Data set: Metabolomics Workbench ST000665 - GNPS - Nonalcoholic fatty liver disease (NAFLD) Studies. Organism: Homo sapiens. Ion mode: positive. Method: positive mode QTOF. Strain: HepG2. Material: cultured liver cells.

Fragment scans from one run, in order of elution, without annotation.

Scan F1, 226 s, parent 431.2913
mass = 116.9685, I = 19
mass = 134.9808, I = 3
mass = 195.0352, I = 69
mass = 237.0828, I = 100
mass = 390.2208, I = 2
mass = 390.2381, I = 17
mass = 390.2610, I = 2
mass = 413.1262, I = 3
mass = 431.2926, I = 53

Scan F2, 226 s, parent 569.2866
mass = 59.0610, I = 2
mass = 148.8853, I = 2
mass = 195.0341, I = 6
mass = 232.9825, I = 16
mass = 250.9906, I = 4
mass = 375.2649, I = 12
mass = 411.0562, I = 1
mass = 448.9844, I = 6
mass = 449.0113, I = 1
mass = 510.3135, I = 2
mass = 569.2869, I = 100

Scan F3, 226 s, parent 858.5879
mass = 184.0713, I = 9
mass = 217.0218, I = 1
mass = 341.2976, I = 1
mass = 504.3434, I = 6
mass = 504.3675, I = 2
mass = 531.2427, I = 1
mass = 655.4971, I = 1
mass = 673.5020, I = 2
mass = 717.4830, I = 1
mass = 717.5005, I = 1
mass = 798.5538, I = 1
mass = 802.4111, I = 1
mass = 804.5214, I = 1
mass = 822.5483, I = 1
mass = 822.5839, I = 2
mass = 840.5750, I = 17
mass = 855.8344, I = 1
mass = 858.5831, I = 100

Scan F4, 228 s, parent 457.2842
mass = 195.0407, I = 2
mass = 232.9864, I = 4
mass = 250.9973, I = 3
mass = 289.0988, I = 10
mass = 293.0037, I = 2
mass = 314.9855, I = 4
mass = 323.2274, I = 26
mass = 337.2278, I = 1
mass = 337.2465, I = 8
mass = 341.2331, I = 3
mass = 345.1622, I = 18
mass = 355.2565, I = 3
mass = 396.9952, I = 5
mass = 397.2588, I = 5
mass = 397.2780, I = 2
mass = 401.2267, I = 53
mass = 415.2484, I = 2
mass = 457.2850, I = 100

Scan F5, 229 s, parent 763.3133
mass = 184.0702, I = 6
mass = 232.9802, I = 3
mass = 324.9040, I = 5
mass = 324.9243, I = 3
mass = 363.0698, I = 2
mass = 363.2798, I = 2
mass = 363.2995, I = 6
mass = 371.0545, I = 6
mass = 427.0136, I = 64
mass = 445.0219, I = 11
mass = 569.3029, I = 6
mass = 745.2930, I = 3
mass = 745.5878, I = 4
mass = 763.3181, I = 100

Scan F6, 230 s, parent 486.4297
mass = 59.0624, I = 2
mass = 83.0898, I = 4
mass = 100.1241, I = 4
mass = 349.2362, I = 8
mass = 349.2531, I = 8
mass = 423.3524, I = 14
mass = 426.2876, I = 35
mass = 469.3761, I = 6
mass = 486.4312, I = 100

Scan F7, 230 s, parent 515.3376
mass = 59.0629, I = 12
mass = 100.1093, I = 2
mass = 195.0334, I = 7
mass = 217.0143, I = 4
mass = 237.0836, I = 5
mass = 460.2751, I = 9
mass = 515.3392, I = 100

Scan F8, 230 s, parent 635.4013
mass = 116.9688, I = 9
mass = 184.0765, I = 5
mass = 195.0350, I = 100
mass = 383.3233, I = 7
mass = 494.3886, I = 4

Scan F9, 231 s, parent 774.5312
mass = 184.0742, I = 9
mass = 185.0796, I = 1
mass = 277.2133, I = 3
mass = 339.2942, I = 2
mass = 509.3719, I = 2
mass = 533.4222, I = 2
mass = 597.3900, I = 2
mass = 615.4648, I = 6
mass = 615.4936, I = 19
mass = 615.5399, I = 3
mass = 633.5008, I = 12
mass = 633.5801, I = 1
mass = 714.3076, I = 5
mass = 714.3226, I = 2
mass = 738.4940, I = 3
mass = 756.4797, I = 2
mass = 756.5235, I = 23
mass = 774.5228, I = 100

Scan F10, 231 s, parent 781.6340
mass = 184.0758, I = 2
mass = 339.2933, I = 2
mass = 340.2884, I = 2
mass = 381.2972, I = 100
mass = 423.3001, I = 3
mass = 587.4076, I = 2
mass = 622.5056, I = 3
mass = 640.4623, I = 3
mass = 640.5069, I = 4
mass = 721.5373, I = 2
mass = 721.5546, I = 6
mass = 763.4831, I = 3
mass = 763.5174, I = 8
mass = 764.4861, I = 5
mass = 781.6335, I = 19

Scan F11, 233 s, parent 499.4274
mass = 59.0627, I = 56
mass = 195.0420, I = 8
mass = 317.9153, I = 9
mass = 328.2960, I = 11
mass = 328.3408, I = 7
mass = 344.9407, I = 11
mass = 345.9363, I = 13
mass = 372.9780, I = 9
mass = 373.9586, I = 8
mass = 373.9688, I = 10
mass = 373.9771, I = 23
mass = 379.2372, I = 10
mass = 379.2554, I = 8
mass = 391.9763, I = 7
mass = 439.2470, I = 10
mass = 439.2717, I = 11
mass = 497.8546, I = 8
mass = 499.4229, I = 100

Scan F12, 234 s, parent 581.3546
mass = 59.0619, I = 60
mass = 195.0344, I = 18
mass = 196.0421, I = 2
mass = 312.3408, I = 5
mass = 322.3508, I = 2
mass = 363.2578, I = 4
mass = 369.0385, I = 6
mass = 371.0497, I = 4
mass = 387.0912, I = 4
mass = 387.1982, I = 3
mass = 416.2520, I = 2
mass = 461.2393, I = 2
mass = 494.3563, I = 6
mass = 494.3705, I = 15
mass = 521.2448, I = 44
mass = 522.2463, I = 3
mass = 539.2451, I = 6
mass = 581.3548, I = 100
